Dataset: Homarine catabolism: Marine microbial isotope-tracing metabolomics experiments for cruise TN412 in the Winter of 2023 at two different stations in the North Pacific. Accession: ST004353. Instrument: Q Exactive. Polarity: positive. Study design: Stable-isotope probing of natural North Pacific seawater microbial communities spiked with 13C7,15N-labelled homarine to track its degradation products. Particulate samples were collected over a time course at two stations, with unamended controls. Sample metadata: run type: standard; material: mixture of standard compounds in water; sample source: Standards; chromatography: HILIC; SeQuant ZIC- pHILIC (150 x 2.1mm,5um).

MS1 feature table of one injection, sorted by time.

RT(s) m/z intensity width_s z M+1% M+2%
560 250.086 4.0e4 6 - - -
560 199.170 3.9e4 24 - - -
560 441.120 3.2e4 8 - - -
561 82.066 8.3e4 10 - - -
562 509.147 1.1e5 8 - - -
562 136.022 7.3e4 42 - - -
562 121.958 5.5e4 43 - - -
562 292.099 3.7e4 8 - - -
562 338.056 3.7e4 21 - - -
563 227.980 5.6e4 6 - - -
563 110.097 5.0e4 31 - - -
563 180.159 4.8e4 31 - - -
563 97.089 4.2e4 10 - - -
563 420.186 3.9e4 7 - - -
564 101.071 2.7e5 4 - - -
564 116.082 6.7e4 9 - - -
564 67.055 6.2e4 11 - - -
564 225.983 5.5e4 9 - - -
564 111.039 4.8e4 8 - - -
564 279.159 4.7e4 10 - - -
564 275.135 4.3e4 9 - - -
564 109.102 3.8e4 17 - - -
564 199.180 3.6e4 9 - - -
564 248.170 3.6e4 8 - - -
566 152.047 4.4e4 22 - - -
566 256.166 4.0e4 8 - - -
566 201.039 3.0e4 7 - - -
566 136.087 3.0e5 5 - - -
566 179.005 2.8e5 4 - - -
566 136.062 2.6e5 4 - - -
566 154.098 2.4e5 6 - - -
566 204.123 2.4e5 4 - - -
566 149.082 2.2e5 4 - - -
566 126.066 2.1e5 4 - - -
566 144.102 2.1e5 12 - - -
566 114.067 1.9e5 4 - - -
566 164.093 1.8e5 5 - - -
566 155.093 1.8e5 5 - - -
566 138.066 1.6e5 4 - - -
566 176.093 1.4e5 6 - - -
566 165.114 1.4e5 4 - - -
566 109.076 1.3e5 5 - - -
566 117.066 1.3e5 4 - - -
566 111.092 1.2e5 4 - - -
566 153.077 1.2e5 6 - - -
566 100.051 1.1e5 7 - - -
566 139.087 1.0e5 5 - - -
566 192.088 9.8e4 4 - - -
566 128.082 9.7e4 6 - - -
566 127.087 9.1e4 5 - - -
566 274.274 5.6e4 12 - - -
566 400.244 5.6e4 88 - - -
566 313.176 4.6e4 59 - - -
566 87.092 3.6e4 7 - - -
566 322.150 3.5e4 17 - - -
566 115.095 3.4e4 11 - - -
567 290.269 3.3e4 19 - - -
568 143.030 4.4e4 51 - - -
568 353.936 4.3e4 29 - - -
568 228.232 4.0e4 12 - - -
569 284.295 7.2e4 33 - - -
569 223.987 3.9e4 18 - - -
569 185.077 3.6e4 6 - - -
569 159.031 3.6e4 7 - - -
569 236.954 3.6e4 7 - - -
570 275.091 2.1e5 141 - - -
570 146.081 2.0e5 11 - - -
570 171.065 9.1e4 19 - - -
570 101.026 6.4e4 29 - - -
570 94.547 4.8e4 7 - - -
570 60.058 3.4e4 17 - - -
570 91.042 3.3e4 18 - - -
571 91.543 3.2e4 9 - - -
571 244.935 3.2e4 14 - - -
572 336.166 1.6e5 18 1 23 -
572 313.089 8.6e4 15 - - -
572 103.039 7.3e4 15 - - -
572 123.007 3.5e4 29 - - -
572 141.005 3.4e4 7 - - -
572 364.197 3.3e4 10 - - -
572 108.081 3.0e4 6 - - -
573 324.077 6.7e4 31 - - -
573 349.161 3.9e4 18 - - -
573 277.088 3.5e4 24 - - -
573 223.097 3.2e4 15 - - -
574 85.077 3.5e5 5 - - -
574 117.066 3.2e5 5 - - -
574 152.082 3.1e5 4 - - -
574 89.072 2.5e5 5 - - -
574 100.040 2.0e5 5 - - -
574 145.097 2.0e5 7 - - -
574 115.087 2.0e5 6 - - -
574 129.066 1.3e5 7 - - -
574 128.954 1.3e5 16 - - -
574 106.087 9.8e4 116 - - -
574 132.075 8.2e4 10 - - -
574 186.944 8.0e4 26 - - -
574 62.983 6.9e4 15 - - -
574 129.077 6.8e4 7 - - -
574 128.071 6.4e4 10 - - -
574 71.061 5.7e4 6 - - -
574 72.045 5.5e4 6 - - -
574 124.004 5.0e4 41 - - -
575 195.088 1.7e5 5 - - -
575 96.056 8.7e4 7 - - -
575 352.161 5.0e4 7 - - -
575 107.071 4.7e4 18 - - -
575 241.004 4.0e4 42 - - -
576 125.082 3.5e5 5 - - -
576 175.098 3.4e5 5 - - -
576 136.062 3.4e5 5 - - -
576 113.071 3.3e5 5 - - -
576 138.066 3.1e5 5 - - -
576 125.071 3.0e5 6 - - -
576 128.082 2.9e5 5 - - -
576 111.056 2.9e5 5 - - -
576 165.114 2.9e5 5 - - -
576 111.092 2.8e5 5 - - -
576 166.098 2.6e5 5 - - -
576 109.076 2.5e5 6 - - -
576 100.051 2.5e5 5 - - -
576 176.093 2.3e5 5 - - -
576 166.123 2.2e5 6 - - -
576 139.098 2.1e5 6 - - -
576 108.056 2.0e5 7 - - -
576 153.077 1.7e5 7 - - -
576 134.071 1.7e5 4 - - -
576 127.087 1.6e5 5 - - -
576 135.067 1.5e5 6 - - -
576 203.104 1.4e5 6 - - -
576 150.066 1.4e5 6 - - -
576 236.114 1.3e5 6 - - -
576 187.098 1.3e5 5 - - -
576 233.114 1.3e5 5 - - -
576 215.103 1.2e5 7 - - -
576 231.135 1.1e5 6 - - -
576 234.135 1.1e5 10 - - -
576 235.118 1.1e5 10 - - -
576 189.114 1.1e5 6 - - -
576 222.098 1.0e5 5 - - -
576 98.061 1.0e5 6 - - -
576 111.067 8.6e4 12 - - -
576 114.055 6.8e4 9 - - -
576 103.051 6.7e4 6 - - -
576 208.108 6.5e4 5 - - -
576 166.072 6.5e4 12 - - -
576 245.151 5.7e4 6 - - -
576 111.080 5.3e4 5 - - -
576 117.102 4.6e4 17 - - -
576 257.152 4.4e4 45 - - -
576 85.052 3.9e4 9 - - -
576 114.956 3.5e4 16 - - -
576 96.045 3.4e4 18 - - -
577 252.144 1.3e5 16 - - -
577 296.171 4.0e4 15 - - -
577 185.077 3.8e4 9 - - -
578 189.076 3.0e5 16 - - -
578 257.100 1.9e5 15 - - -
578 98.097 8.5e4 48 - - -
578 309.138 6.9e4 16 - - -
578 336.326 5.6e4 47 - - -
578 154.948 3.3e4 26 - - -
578 291.108 3.1e4 4 - - -
578 159.121 3.1e4 11 - - -
578 315.158 3.0e4 9 - - -
578 280.176 2.1e5 12 - - -
578 105.055 1.4e5 13 - - -
578 111.805 4.0e4 5 - - -
578 291.069 3.0e4 6 - - -
579 411.109 1.1e5 9 - - -
579 122.081 1.0e5 15 - - -
579 350.181 4.0e4 6 - - -
579 406.171 3.7e4 5 - - -
580 158.118 3.0e5 18 - - -
580 424.105 2.1e5 10 - - -
580 327.159 7.4e4 9 - - -
580 221.024 4.2e4 30 - - -
580 68.050 3.9e4 10 - - -
580 163.033 3.6e4 21 - - -
580 164.982 3.4e4 18 - - -
581 481.115 1.7e5 8 - - -
581 234.186 4.1e4 19 - - -
581 276.093 3.2e4 9 - - -
581 116.396 3.0e4 5 - - -
582 220.093 1.3e5 10 - - -
582 215.089 3.8e4 5 - - -
582 111.117 3.4e4 10 - - -
583 219.059 5.1e4 10 - - -
583 219.990 4.3e4 25 - - -
583 277.050 3.9e4 5 - - -
586 136.087 3.1e5 6 - - -
586 95.061 3.0e5 4 - - -
586 126.066 2.8e5 6 - - -
586 114.067 2.8e5 5 - - -
586 149.082 2.4e5 5 - - -
586 99.067 2.4e5 7 - - -
586 117.068 2.2e5 10 - - -
586 85.077 2.2e5 5 - - -
586 152.082 2.0e5 5 - - -
586 156.077 1.8e5 5 - - -
